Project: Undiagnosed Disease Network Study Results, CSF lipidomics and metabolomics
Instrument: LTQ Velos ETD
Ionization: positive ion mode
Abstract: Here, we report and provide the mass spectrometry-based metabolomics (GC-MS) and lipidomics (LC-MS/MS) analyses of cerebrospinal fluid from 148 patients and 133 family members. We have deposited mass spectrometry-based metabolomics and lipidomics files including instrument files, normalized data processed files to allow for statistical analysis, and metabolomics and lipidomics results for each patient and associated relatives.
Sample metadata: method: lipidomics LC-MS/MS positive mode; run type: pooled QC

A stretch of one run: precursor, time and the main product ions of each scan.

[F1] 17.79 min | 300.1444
106.0540 42
139.1716 61
157.0747 42
168.1336 37
225.2198 45
226.1692 61
237.2157 41
240.0923 80
241.2587 141
254.1560 73
257.0744 44
258.9775 37
264.1133 112
265.2625 43
281.9729 549
283.1440 999

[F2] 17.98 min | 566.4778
255.2723 524
437.2894 999
549.2910 349

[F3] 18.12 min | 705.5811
184.0208 999
185.0149 296
186.0338 98
686.5695 49
687.5573 102

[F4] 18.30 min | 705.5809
184.0734 999
185.0770 276
186.0777 110

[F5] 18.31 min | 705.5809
184.0743 999
185.0727 300
186.0536 132
687.5330 196

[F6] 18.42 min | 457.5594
120.9831 999

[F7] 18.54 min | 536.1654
147.0658 163
149.0450 419
167.0556 38
221.0847 144
223.0640 99
281.0515 999
299.0619 558
326.9661 124
341.0182 164
344.9767 144
359.0290 93
415.0371 486

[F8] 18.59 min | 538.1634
281.0520 78
282.0437 43
283.0623 111
505.0929 381
520.1645 42
521.1481 999

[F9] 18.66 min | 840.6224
478.2752 53
526.3156 152
655.6039 187
657.4758 37
755.5045 999
780.5297 191
781.5421 124
782.5773 122
804.5451 72
805.6738 51

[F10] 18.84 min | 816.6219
478.4019 293
502.3917 584
504.3013 46
552.3414 44
560.3057 51
631.7957 34
633.4828 86
636.7079 43
688.0380 44
718.4598 38
729.0596 34
756.7813 164
757.5583 179
758.5936 999
760.5894 40
780.5275 700
781.6313 413
782.6516 113
786.2963 40
797.6813 114
798.5657 189
799.6625 175
808.3163 37
816.6140 699

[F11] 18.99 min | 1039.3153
342.8675 233
352.8963 251
639.4628 319
728.8108 244
756.4460 253
780.6943 999
781.7674 247
806.6044 260
807.7385 241
808.7689 249
817.1167 559
828.5793 309
833.3864 439
839.5011 319
850.8810 391
914.0870 489
921.2944 240
922.7458 342
938.7637 293
954.4265 523
955.5473 335
957.2589 283
974.4337 289
975.8029 325
978.7753 479
979.4916 242
980.8046 593
985.7345 652
993.3859 250
994.7081 699
1007.6602 269
1012.0856 292
1017.5245 330
1021.6293 851
1023.1768 238
1027.3619 466

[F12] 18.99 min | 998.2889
147.0657 46
149.0450 180
207.0328 44
221.0847 60
223.0637 100
225.0432 119
266.9992 235
281.0512 385
285.0099 375
299.0618 220
341.0179 579
355.0699 999
359.0288 338
371.1017 40
415.0396 65
429.0885 120

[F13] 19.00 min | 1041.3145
329.1818 153
425.2304 127
459.2626 231
508.0945 332
627.4351 226
718.0173 194
719.8937 174
727.6505 266
728.7290 384
730.6572 154
739.5395 130
758.9049 271
780.6336 201
781.4941 199
804.5300 129
806.7750 432
812.4734 202
813.5345 175
815.7033 302
830.6800 410
847.6363 217
923.4868 208
927.3896 155
934.9171 243
937.6929 320
946.1202 205
954.4363 279
955.6096 999
956.5204 235
959.7947 167
980.7889 245
982.4673 272
983.3263 433
986.3894 209
997.8048 176
1011.5623 435

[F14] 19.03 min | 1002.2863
100.9665 154
141.1572 165
149.0456 362
150.1727 205
168.0350 180
223.0648 310
225.0441 277
255.9833 178
266.9991 243
281.0513 631
283.0503 378
285.0092 680
286.0109 388
287.0047 373
288.2835 167
299.0636 279
301.0606 233
309.0688 210
327.3586 174
330.9391 182
341.0183 278
342.0183 303
343.0160 539
344.0173 349
355.0706 930
356.0720 693
357.0679 999
359.0352 328
361.0272 441
404.0977 199
453.1653 200
497.5164 211
620.4718 189
805.5364 184
919.6620 171
985.2960 198

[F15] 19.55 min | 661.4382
437.1876 33
493.2505 348
549.3135 999
605.3762 981
661.4382 376

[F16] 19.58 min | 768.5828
184.0481 999
185.0662 278
186.0385 104
526.3345 32
527.3393 70
528.3500 52
585.5344 66
709.5504 431

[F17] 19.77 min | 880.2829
283.0634 53
355.1592 262
356.0784 149
357.1445 191
371.1675 87
372.3160 60
429.1841 90
431.0924 161
445.1071 54
447.2216 74
503.1160 119
505.1373 106
578.8206 85
579.4252 188
697.5183 54
735.7181 56
740.5224 69
750.6938 73
764.6383 116
773.2731 57
793.8118 54
794.6373 871
795.5798 999
815.5957 98
816.4508 260
817.2346 711
820.5517 212
821.4464 204
822.6559 56
823.4948 131
824.4199 320
858.0367 87
861.2976 91
861.9371 52
862.9278 181
863.7064 81

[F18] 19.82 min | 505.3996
151.1094 38
283.0626 59
326.8652 40
329.3607 74
333.2460 34
367.2002 33
385.2449 43
389.3427 62
390.8592 36
411.2931 41
417.2511 162
418.1638 67
420.2121 46
421.1592 103
429.3514 56
441.3805 51
445.0750 135
446.2610 68
447.2749 163
448.2726 37
457.3055 68
459.5152 73
461.4436 59
462.2572 41
463.3974 70
467.3063 40
469.8086 74
486.7151 48
487.3897 534
488.3189 288
489.0774 50
492.0042 37
496.8729 189
497.4899 102
499.4428 56
505.4049 999

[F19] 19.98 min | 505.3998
114.1130 816
125.8546 901
195.2370 869
208.0689 999
233.2135 827
270.0183 836
303.2701 922
391.9876 949
419.3580 844

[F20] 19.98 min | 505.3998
112.9331 96
173.0236 160
227.2707 108
245.0930 121
281.1588 139
281.9876 155
283.0158 299
309.2402 119
329.1445 100
331.3161 107
337.3033 97
343.0278 97
361.0802 110
371.2086 153
388.4129 119
393.0437 156
405.4659 127
417.1437 147
418.0186 153
424.7239 104
431.1833 186
442.3891 108
443.2614 105
445.1735 251
445.9329 224
447.2183 266
449.3098 141
460.3142 94
461.2456 180
469.3020 129
473.2222 110
487.3482 930
488.3692 999
489.2541 133
496.8344 993
497.6922 729

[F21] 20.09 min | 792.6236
104.1069 83
184.0735 480
250.2532 100
262.2532 999
264.2684 34
280.2638 100
478.3297 80
614.6270 40
630.6193 30

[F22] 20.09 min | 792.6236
184.0334 73
262.2210 420
478.3458 95
600.6503 33
612.6026 999
614.5880 143
630.6111 392
733.5977 69
734.5571 126
756.5441 63
757.6784 46
774.5980 258

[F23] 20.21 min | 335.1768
205.0553 45
213.1837 107
215.1425 75
223.0339 238
243.1891 415
271.2094 420
277.1049 80
279.1025 999
281.1282 78
305.1823 35

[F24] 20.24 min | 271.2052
121.1639 66
159.0667 483
213.2360 39
215.1272 999
243.2840 32

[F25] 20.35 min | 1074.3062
271.1191 40
281.3321 97
282.0287 150
340.9740 98
355.2803 201
356.2482 126
429.2400 76
497.7302 356
498.4041 225
753.9067 133
815.3907 86
1006.8644 81
1038.3501 322
1039.3334 999
1057.8909 90

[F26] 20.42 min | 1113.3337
345.0513 249
420.0676 173
439.0914 203
478.3950 190
504.3592 688
579.6584 127
603.5663 206
616.4602 258
667.4644 203
728.5771 352
779.7274 364
782.6251 127
791.3851 184
808.7272 320
811.3940 467
830.2844 165
849.2430 187
854.4672 159
855.5577 132
856.5592 451
857.3276 307
872.7147 196
881.6185 167
925.5468 145
953.2140 133
1002.6378 268
1028.5250 999
1054.8336 171
1055.7269 270
1056.5626 186
1063.6610 201
1070.9482 142
1075.9661 698
1094.7747 778
1095.7001 227
1096.4146 184

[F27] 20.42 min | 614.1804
147.0665 88
149.0451 212
149.0627 49
151.0415 131
221.0841 243
222.0841 133
223.0806 310
224.0837 78
239.0956 49
241.0913 47
268.9961 168
269.9958 77
281.0497 110
282.0492 83
283.0490 233
284.0490 84
285.0092 91
285.0464 86
286.0099 77
287.0066 247
288.0050 73
289.0042 75
301.0588 113
328.9630 58
355.0697 206
356.0710 248
357.0680 999
358.0681 416
359.0659 532
402.9828 145
403.9842 79
404.9820 164
417.0348 63
418.0339 63
419.0331 78
596.3974 57

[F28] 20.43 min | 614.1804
221.0155 37
223.0308 41
283.0087 38
355.0790 192
356.0951 261
357.0957 999
358.0651 495
359.0313 703
373.0911 57
375.0926 30
581.0498 116
597.2599 96

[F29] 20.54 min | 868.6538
146.9818 975
155.9307 94
155.9396 81
227.0555 94
255.2324 239
361.1246 93
363.1830 146
504.3456 328
506.3604 540
526.3287 999
530.3616 124
578.5279 152
600.5073 374
603.5377 317
610.0745 104
625.5181 718
645.7998 93
649.5175 115
699.5557 99
724.4912 243
749.5135 372
783.5690 120
808.5831 374
810.5855 139

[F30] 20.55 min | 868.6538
255.1196 36
504.3617 119
506.3761 63
526.3760 285
564.1710 34
586.3797 34
685.6351 75
783.5607 410
808.5997 829
809.5370 281
810.5863 999
819.0218 30
832.6035 204
833.6047 117
834.6270 33
838.4396 31

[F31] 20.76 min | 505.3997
163.0822 71
186.1857 62
193.0884 133
199.0677 138
239.1446 51
275.2166 59
277.2815 52
311.2868 66
314.1996 56
329.3753 67
337.2433 85
373.3100 89
375.0421 60
382.3475 72
412.8858 101
417.1937 109
426.2441 69
427.3755 80
431.2872 94
445.4011 217
446.2389 108
447.3081 999
449.0948 228
459.2662 149
461.2804 82
462.3053 51
469.2188 127
470.1486 61
473.3514 59
474.7123 90
486.3861 92
487.3791 773
488.3417 573
489.5957 86
496.8307 512
497.4445 104

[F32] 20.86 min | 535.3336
235.0156 137
273.0674 171
291.1471 215
329.1559 968
367.1460 55
385.2349 279
423.2318 57
441.3269 999
442.3780 45
479.3066 749

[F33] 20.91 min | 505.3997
147.0066 52
278.1779 56
279.1557 60
281.0416 137
299.1537 72
303.3670 56
329.1396 96
350.8554 56
353.2776 64
363.1511 52
365.2491 66
376.6660 113
387.1808 76
392.2840 66
393.3935 77
409.1458 80
417.2487 105
421.1627 206
423.3270 88
428.1409 125
431.2514 63
445.1745 213
447.2423 540
449.2206 61
461.2203 105
463.1233 108
463.9951 79
469.2086 145
470.1946 62
477.1144 55
478.4070 57
487.3202 999
488.1566 653
489.0810 57
496.8083 493
497.4626 284

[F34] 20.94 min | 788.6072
184.0358 999
185.0390 246
186.0582 100
729.5035 47
770.5182 35
771.6448 50

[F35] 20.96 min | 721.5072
165.1132 91
184.1287 199
185.1416 49
285.3322 32
302.2733 33
329.3489 30
339.0474 38
343.2818 39
359.0267 56
407.4426 29
435.0396 41
438.2768 35
442.4286 27
461.2266 33
479.5534 37
509.3607 31
511.3956 38
515.4434 46
525.6818 44
531.4731 44
563.4518 63
569.9793 39
575.6334 40
596.3766 110
597.6432 49
623.2474 93
636.2372 69
645.1937 31
647.6732 58
661.3949 62
662.2623 65
663.5527 138
685.2980 41
689.5815 34
703.7172 139
721.5117 999

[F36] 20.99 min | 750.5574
184.0734 999
185.0771 173
186.0780 48

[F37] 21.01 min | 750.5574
184.0827 999
185.1054 160
186.0953 64
449.4196 61
625.5778 97
626.5576 103
663.5551 151

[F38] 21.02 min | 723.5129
599.6562 219
607.5840 62
608.5953 32
662.7733 84
663.5414 672
664.4598 999
705.4287 190
706.5823 176
723.5226 465

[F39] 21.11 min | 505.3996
252.8176 27
271.0898 33
283.0212 62
309.1740 31
320.8602 30
329.1978 40
333.0045 37
365.2903 47
374.9187 29
383.9146 29
387.3803 32
393.4741 28
407.2273 55
417.2849 84
419.2590 32
420.0684 56
421.2426 59
429.1783 31
431.1776 42
443.4982 39
445.1241 135
446.1259 44
447.0941 160
448.1549 39
449.1686 58
459.2122 37
460.4056 36
469.1792 68
470.2542 30
475.5416 37
477.3794 41
487.3575 356
488.3293 191
496.3271 61
497.1685 279
505.3931 999

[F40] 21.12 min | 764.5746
102.1276 763
113.0689 30
184.0735 999
185.0773 161
186.0784 78
265.2723 53
503.6677 30
733.3754 34
746.4221 140
